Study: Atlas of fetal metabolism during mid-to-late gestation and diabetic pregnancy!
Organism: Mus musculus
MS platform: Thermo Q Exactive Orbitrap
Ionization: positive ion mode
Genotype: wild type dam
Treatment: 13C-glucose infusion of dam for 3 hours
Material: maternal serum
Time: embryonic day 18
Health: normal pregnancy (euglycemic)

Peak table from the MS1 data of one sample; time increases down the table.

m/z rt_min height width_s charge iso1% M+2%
105.0423 16.68 3.7e5 25 - - -
530.8267 16.68 3.6e5 19 - - -
758.8178 16.68 3.4e5 16 - - -
698.7905 16.68 3.4e5 19 1 9 -
747.8268 16.68 3.0e5 16 - - -
946.7918 16.68 2.9e5 19 - - -
601.8449 16.68 2.9e5 16 - - -
906.7724 16.68 2.9e5 19 - - -
643.8358 16.68 2.8e5 16 - - -
147.9976 16.68 2.7e5 25 - - -
842.8005 16.68 2.7e5 19 1 18 -
685.8271 16.68 2.4e5 16 - - -
559.8537 16.68 2.4e5 12 - - -
636.7906 16.68 2.3e5 19 - - -
789.8183 16.68 2.1e5 16 - - -
769.8086 16.68 2.0e5 16 - - -
760.7903 16.68 1.8e5 19 - - -
537.8720 16.68 1.7e5 16 - - -
831.8092 16.68 1.6e5 13 - - -
926.7823 16.68 1.6e5 16 - - -
696.8171 16.68 1.5e5 12 - - -
782.7732 16.68 1.5e5 19 - - -
517.8629 16.68 1.5e5 19 - - -
70.3156 16.68 1.4e5 16 - - -
853.7910 16.68 1.4e5 19 - - -
190.9532 16.68 1.3e5 25 - - -
720.7722 16.68 1.3e5 19 - - -
314.9012 16.68 1.3e5 16 - - -
186.9559 16.68 1.2e5 19 - - -
612.8365 16.68 1.2e5 16 - - -
873.8008 16.68 1.2e5 16 - - -
937.7732 16.68 1.1e5 16 - - -
79.6468 16.68 1.1e5 13 - - -
658.7716 16.68 1.0e5 16 - - -
633.3461 16.68 1.0e5 13 - - -
317.9146 16.68 1.0e5 22 - - -
398.8835 16.68 1.0e5 13 - - -
592.7999 16.68 9.9e4 16 - - -
622.3554 16.68 9.8e4 16 - - -
104.0083 16.68 9.6e4 25 - - -
990.7548 16.68 9.3e4 16 - - -
444.8718 16.68 9.3e4 16 - - -
675.3375 16.68 9.2e4 16 - - -
475.8719 16.68 9.2e4 13 - - -
77.2045 16.68 9.1e4 16 - - -
844.7722 16.68 9.1e4 16 - - -
864.7797 16.68 9.1e4 13 - - -
895.7816 16.68 9.0e4 26 - - -
539.8443 16.68 9.0e4 16 - - -
591.3553 16.68 8.5e4 16 2 72 -
581.8362 16.68 8.2e4 10 - - -
209.9717 16.68 7.8e4 19 - - -
759.3191 16.68 7.7e4 16 - - -
717.3276 16.68 7.4e4 16 - - -
413.8716 16.68 7.4e4 13 - - -
497.8538 16.68 7.4e4 12 - - -
665.8177 16.68 6.8e4 12 - - -
127.9692 16.68 6.8e4 22 - - -
686.3283 16.68 6.7e4 13 - - -
728.3191 16.68 6.5e4 13 - - -
88.9782 16.68 6.5e4 16 - - -
780.7984 16.68 6.0e4 19 - - -
72.7580 16.68 5.8e4 16 - - -
748.3276 16.68 5.3e4 16 - - -
86.5357 16.68 5.1e4 16 - - -
455.8623 16.68 5.0e4 16 - - -
826.7372 16.68 3.9e4 25 - - -
770.3109 16.68 3.8e4 19 - - -
124.0966 16.68 3.3e4 683 - - -
128.9131 16.73 3.7e5 25 - - -
168.9530 16.73 2.8e5 22 - - -
168.9378 16.73 2.6e5 25 - - -
682.8226 16.73 2.4e5 12 - - -
211.9510 16.73 2.3e5 22 - - -
128.9462 16.73 2.3e5 22 - - -
640.8319 16.73 2.1e5 12 - - -
766.8051 16.73 2.1e5 12 - - -
168.9669 16.73 2.0e5 12 - - -
234.8783 16.73 1.9e5 16 - - -
671.8316 16.73 1.9e5 12 - - -
724.8136 16.73 1.8e5 12 - - -
713.8232 16.73 1.3e5 12 - - -
808.7962 16.73 1.3e5 12 - - -
693.8139 16.73 1.3e5 12 - - -
168.9357 16.73 1.0e5 19 - - -
274.8600 16.73 9.9e4 16 - - -
234.9531 16.73 9.8e4 22 - - -
928.7543 16.73 9.6e4 16 - - -
804.7549 16.73 8.6e4 19 - - -
296.8995 16.73 8.5e4 22 - - -
318.8375 16.73 8.4e4 16 - - -
379.9149 16.73 7.1e4 12 - - -
318.8792 16.73 7.0e4 16 - - -
296.9679 16.73 5.6e4 19 - - -
273.9511 16.73 4.4e4 19 - - -
145.9796 16.73 4.3e4 19 - - -
251.9434 16.73 4.3e4 12 - - -
670.8005 16.78 3.8e5 12 - - -
462.8183 16.78 3.7e5 16 - - -
816.7828 16.78 3.5e5 12 - - -
900.7651 16.78 2.8e5 12 - - -
524.8185 16.78 2.6e5 16 - - -
794.8006 16.78 2.5e5 12 - - -
629.8410 16.78 2.4e5 12 - - -
128.9720 16.78 2.3e5 15 - - -
598.8407 16.78 2.3e5 12 - - -
692.7824 16.78 1.9e5 12 - - -
608.8000 16.78 1.8e5 12 - - -
754.7826 16.78 1.7e5 12 - - -
984.7471 16.78 1.6e5 12 - - -
651.8229 16.78 1.6e5 12 - - -
609.8313 16.78 1.6e5 12 - - -
568.7820 16.78 1.4e5 12 - - -
546.8008 16.78 1.3e5 16 - - -
838.7648 16.78 1.2e5 12 - - -
714.7650 16.78 1.2e5 12 - - -
502.8101 16.78 1.2e5 16 - - -
850.7866 16.78 1.1e5 12 - - -
797.8046 16.78 9.9e4 12 - - -
962.7657 16.78 7.5e4 12 - - -
878.7815 16.78 6.7e4 12 - - -
704.8043 16.78 6.1e4 12 - - -
144.9074 16.84 2.6e5 12 - - -
224.9115 16.84 2.4e5 15 - - -
144.9726 16.84 1.9e5 15 - - -
230.9071 16.84 1.7e5 15 - - -
630.7833 16.84 1.4e5 16 - - -
144.9201 16.84 1.4e5 13 - - -
376.8884 16.84 7.8e4 12 - - -
184.9854 16.84 6.7e4 12 - - -
482.8541 16.84 6.0e4 12 - - -
358.8523 16.84 5.9e4 12 - - -
270.8992 16.84 5.9e4 12 - - -
434.8286 16.89 3.7e5 13 - - -
664.7925 16.89 3.6e5 13 - - -
642.8106 16.89 3.5e5 13 - - -
412.8208 16.89 3.1e5 13 - - -
518.8104 16.89 3.0e5 13 - - -
726.7920 16.89 2.5e5 12 - - -
748.7747 16.89 2.3e5 12 - - -
456.8104 16.89 2.2e5 13 - - -
560.8271 16.89 1.4e5 13 - - -
512.8025 16.94 3.7e5 13 - - -
284.8750 16.94 3.4e5 16 - - -
80.9541 16.94 3.2e5 22 - - -
388.8020 16.94 3.1e5 13 - - -
144.8802 16.94 2.6e5 16 - - -
658.7846 16.94 2.4e5 13 - - -
144.9094 16.94 2.4e5 13 - - -
450.8025 16.94 2.3e5 13 - - -
246.8808 16.94 2.1e5 16 - - -
576.8009 16.94 1.8e5 13 - - -
534.7840 16.94 1.8e5 13 - - -
144.9211 16.94 1.8e5 16 - - -
324.8286 16.94 1.7e5 13 - - -
430.8181 16.94 1.5e5 13 - - -
144.9322 16.94 9.9e4 13 - - -
346.8362 16.99 3.4e5 16 - - -
628.7322 16.99 3.3e5 9 - - -
612.7582 16.99 3.1e5 13 - - -
528.7766 16.99 2.8e5 13 - - -
144.9470 16.99 2.0e5 16 - - -
592.7744 16.99 2.0e5 13 - - -
712.7137 16.99 2.0e5 13 - - -
404.7759 16.99 1.8e5 13 - - -
690.7320 16.99 1.8e5 13 - - -
368.8181 16.99 1.6e5 16 - - -
308.8804 16.99 1.6e5 16 - - -
466.7762 16.99 1.6e5 13 - - -
164.8970 16.99 1.4e5 19 - - -
790.6879 16.99 1.2e5 13 - - -
408.8364 16.99 1.2e5 13 - - -
300.8489 16.99 9.9e4 16 - - -
124.9434 16.99 9.4e4 16 - - -
566.7319 16.99 8.3e4 13 - - -
162.9217 16.99 3.8e4 16 - - -
119.0895 16.99 3.6e4 344 - - -
644.7062 17.05 3.7e5 13 - - -
544.7504 17.05 3.1e5 13 - - -
608.7487 17.05 2.7e5 13 - - -
446.7921 17.05 2.5e5 13 - - -
176.8508 17.05 2.3e5 16 - - -
706.7059 17.05 2.1e5 10 - - -
744.6617 17.05 2.0e5 13 - - -
384.7919 17.05 1.9e5 13 - - -
646.7043 17.05 1.8e5 10 - - -
160.8937 17.05 1.7e5 10 - - -
222.9009 17.05 1.7e5 19 - - -
160.9539 17.05 1.6e5 16 - - -
728.6878 17.05 1.6e5 13 - - -
482.7502 17.05 1.6e5 13 - - -
508.7923 17.05 1.4e5 13 - - -
420.7498 17.05 1.3e5 16 - - -
340.8024 17.05 1.2e5 13 - - -
806.6617 17.05 1.2e5 13 - - -
546.7484 17.05 1.2e5 13 - - -
94.9192 17.05 1.1e5 20 - - -
746.6605 17.05 1.0e5 13 - - -
828.6438 17.05 1.0e5 13 - - -
708.7043 17.05 9.6e4 10 - - -
626.7221 17.05 9.6e4 13 - - -
94.9540 17.05 8.7e4 13 - - -
682.6611 17.05 8.3e4 13 - - -
582.7059 17.05 8.2e4 13 - - -
808.6600 17.05 6.8e4 13 - - -
220.8631 17.05 6.5e4 16 - - -
160.9142 17.05 5.0e4 13 - - -
422.7474 17.05 5.0e4 17 - - -
520.7059 17.05 5.0e4 13 - - -
178.8481 17.05 4.7e4 20 - - -
264.8527 17.05 3.8e4 16 - - -
866.5977 17.05 3.6e4 17 - - -
160.8713 17.05 3.3e4 16 - - -
79.9901 17.10 3.7e5 23 - - -
560.7240 17.10 3.5e5 13 1 16 40
722.6795 17.10 2.8e5 13 - - -
176.8664 17.10 2.5e5 13 - - -
524.7666 17.10 2.4e5 20 - - -
400.7662 17.10 2.2e5 13 - - -
760.6357 17.10 2.0e5 17 - - -
822.6357 17.10 1.6e5 17 - - -
498.7239 17.10 1.3e5 10 - - -
724.6782 17.10 1.3e5 13 - - -
94.9050 17.10 1.2e5 16 - - -
356.7763 17.10 1.2e5 17 - - -
160.8769 17.10 1.1e5 26 - - -
176.8640 17.10 1.1e5 17 - - -
860.5920 17.10 1.1e5 13 - - -
762.6340 17.10 1.0e5 13 - - -
844.6174 17.10 1.0e5 13 - - -
598.6801 17.10 9.2e4 13 - - -
436.7234 17.10 9.2e4 13 - - -
302.8084 17.10 8.9e4 16 - - -
824.6347 17.10 8.5e4 13 - - -
178.8988 17.10 7.3e4 20 - - -
176.8842 17.10 6.7e4 23 - - -
176.8888 17.10 6.6e4 17 - - -
846.6151 17.10 6.5e4 13 - - -
798.5913 17.10 6.0e4 16 - - -
176.8612 17.10 5.8e4 16 - - -
862.5901 17.10 5.6e4 16 - - -
698.6354 17.10 5.6e4 13 - - -
364.8079 17.10 5.1e4 17 - - -
160.9282 17.10 4.9e4 16 - - -
600.6781 17.10 4.9e4 10 - - -
922.5929 17.10 4.5e4 13 - - -
464.7643 17.10 4.3e4 10 - - -
664.6775 17.10 4.2e4 20 - - -
800.5877 17.10 4.2e4 13 - - -
611.7018 17.10 4.1e4 10 - - -
568.7100 17.10 3.6e4 16 - - -
764.6321 17.10 3.4e4 13 - - -
692.6790 17.10 3.4e4 16 - - -
826.6342 17.10 3.3e4 13 - - -
700.6331 17.10 3.3e4 16 - - -
276.8803 17.10 3.2e4 13 - - -
94.9362 17.10 2.7e4 16 - - -
792.6335 17.10 2.6e4 16 - - -
96.9339 17.10 2.6e4 16 - - -
738.6538 17.16 2.5e5 13 - - -
576.6978 17.16 2.4e5 13 1 10 45
370.7522 17.16 2.3e5 17 - - -
676.6538 17.16 2.2e5 16 - - -
416.7400 17.16 1.8e5 13 - - -
740.6521 17.16 1.6e5 13 1 19 43
678.6521 17.16 1.4e5 13 - - -
280.8265 17.16 1.2e5 20 - - -
776.6097 17.16 1.1e5 16 - - -
838.6101 17.16 1.1e5 16 - - -
380.7820 17.16 1.1e5 13 - - -
372.7503 17.16 1.0e5 13 - - -
642.6956 17.16 1.0e5 13 - - -
318.7819 17.16 8.6e4 13 - - -
778.6081 17.16 7.7e4 13 - - -
480.7380 17.16 7.4e4 13 - - -
876.5655 17.16 6.9e4 16 - - -
342.8261 17.16 6.8e4 13 - - -
236.8370 17.16 6.5e4 17 - - -
878.5640 17.16 6.4e4 13 - - -
442.7821 17.16 6.2e4 13 - - -
98.9260 17.16 6.1e4 20 - - -
542.7404 17.16 6.1e4 13 - - -
277.0936 17.16 5.5e4 44 - - -
136.0211 17.16 5.3e4 198 - - -
614.6531 17.16 5.3e4 13 - - -
81.9882 17.16 4.5e4 20 - - -
680.6527 17.16 4.5e4 13 - - -
649.6886 17.16 4.3e4 10 - - -
600.7096 17.16 3.3e4 10 - - -
938.5653 17.16 2.8e4 13 - - -
714.6088 17.16 2.7e4 13 - - -
198.8978 17.16 2.7e4 20 - - -
138.9367 17.16 2.6e4 16 - - -
138.8756 17.16 2.6e4 16 - - -
351.0977 17.16 2.3e4 23 - - -
176.9373 17.21 1.8e5 20 - - -
94.9057 17.21 1.1e5 20 - - -
94.9547 17.21 8.8e4 14 - - -
94.9194 17.21 8.4e4 24 - - -
198.9220 17.21 5.2e4 38 - - -
254.8640 17.21 4.9e4 17 - - -
178.9364 17.21 3.6e4 16 - - -
216.9085 17.21 1.9e4 21 - - -
421.1717 17.21 1.9e4 17 - - -
288.0055 17.27 8.0e4 34 - - -
243.9795 17.27 7.5e4 33 - - -
176.8096 17.27 4.6e4 14 - - -
172.9189 17.27 4.3e4 41 - - -
143.9263 17.27 3.6e4 17 - - -
89.0688 17.27 2.7e4 24 - - -
290.0033 17.27 1.4e4 21 - - -
260.8979 17.32 1.2e4 14 - - -
112.0757 17.50 4.2e3 14 - - -
666.6874 17.56 7.3e3 21 - - -
566.7317 17.56 6.1e3 14 - - -
324.8289 17.56 5.7e3 14 - - -
224.9116 17.62 1.8e4 29 - - -
320.8354 17.62 1.5e4 25 - - -
388.8021 17.62 1.1e4 25 - - -
528.7762 17.62 9.5e3 22 - - -
466.7761 17.62 9.1e3 22 - - -
332.8405 17.62 7.2e3 14 - - -
488.7588 17.62 5.2e3 14 - - -
284.8751 17.62 4.7e3 14 - - -
366.8202 17.68 2.7e4 25 - - -
238.8903 17.68 2.5e4 25 - - -
428.8203 17.68 2.3e4 25 - - -
612.7581 17.68 1.0e4 22 - - -
316.8672 17.68 9.2e3 29 - - -
304.8615 17.68 7.8e3 25 - - -
592.7747 17.68 7.8e3 18 - - -
490.8206 17.68 7.7e3 25 - - -
282.8798 17.68 7.0e3 22 - - -
212.9111 17.68 6.9e3 18 - - -
368.8181 17.68 5.9e3 18 - - -
118.0724 17.68 5.6e3 294 - - -
430.8191 17.68 4.4e3 14 - - -
351.1299 17.68 4.3e3 36 - - -
266.8645 17.74 8.0e4 29 - - -
328.8644 17.74 3.7e4 29 - - -
306.8569 17.74 2.3e4 32 - - -
196.8773 17.74 1.6e4 32 - - -
574.8023 17.74 1.5e4 22 - - -
268.8626 17.74 1.1e4 32 - - -
516.8409 17.74 8.7e3 22 - - -
372.8282 17.74 8.5e3 29 - - -
208.9380 17.74 8.2e3 32 - - -
390.8644 17.74 8.0e3 25 - - -
112.9798 17.74 7.5e3 43 - - -
398.8142 17.74 6.6e3 22 - - -
512.8024 17.74 6.4e3 18 - - -
344.8530 17.74 6.0e3 15 - - -
596.7844 17.74 6.0e3 14 - - -
450.8024 17.74 6.0e3 14 - - -
371.9877 17.74 5.4e3 15 - - -
338.8497 17.74 5.1e3 18 - - -
236.8695 17.74 4.3e3 18 - - -
156.9450 17.80 3.1e4 47 - - -
212.1252 17.80 2.3e4 14 - - -
222.9165 17.80 2.2e4 40 - - -
350.8464 17.80 2.1e4 32 - - -
412.8464 17.80 1.4e4 32 - - -
394.8445 17.80 1.3e4 43 - - -
200.9348 17.80 1.1e4 40 - - -
266.9060 17.80 1.1e4 47 - - -
500.8675 17.80 9.6e3 43 - - -
212.9401 17.80 7.3e3 83 - - -
146.9798 17.80 7.2e3 200 - - -
218.8591 17.80 6.3e3 22 - - -
182.9484 17.80 5.9e3 32 - - -
476.7921 17.80 5.7e3 25 - - -
372.8614 17.80 5.6e3 22 - - -
144.9732 17.80 5.4e3 29 - - -
330.8619 17.80 5.3e3 22 - - -
434.8285 17.80 5.3e3 18 - - -
258.8513 17.80 5.2e3 25 - - -
382.8407 17.80 4.8e3 40 - - -
152.9717 17.80 4.7e3 18 - - -
184.9195 17.86 1.7e5 50 - - -
212.0612 17.86 2.7e4 36 - - -
334.8726 17.86 1.5e4 47 - - -
234.9220 17.86 1.5e4 47 - - -
218.0416 17.86 1.4e4 94 - - -
290.9088 17.86 1.3e4 47 - - -
211.9564 17.86 1.2e4 72 - - -
228.9091 17.86 1.2e4 47 - - -
396.8726 17.86 9.7e3 47 - - -
235.9560 17.86 9.5e3 72 - - -
558.8288 17.86 9.0e3 25 - - -
244.9242 17.86 8.8e3 47 - - -
228.0059 17.86 8.3e3 72 - - -
300.8935 17.86 8.0e3 50 - - -
196.9373 17.86 7.5e3 51 - - -
356.0136 17.86 7.2e3 61 - - -
145.9304 17.86 6.5e3 36 - - -
144.9080 17.86 6.1e3 54 - - -
344.8823 17.86 6.1e3 43 - - -
189.1225 17.86 3.7e3 18 - - -
144.9211 17.86 3.6e3 18 - - -
250.8906 17.92 4.8e4 50 - - -
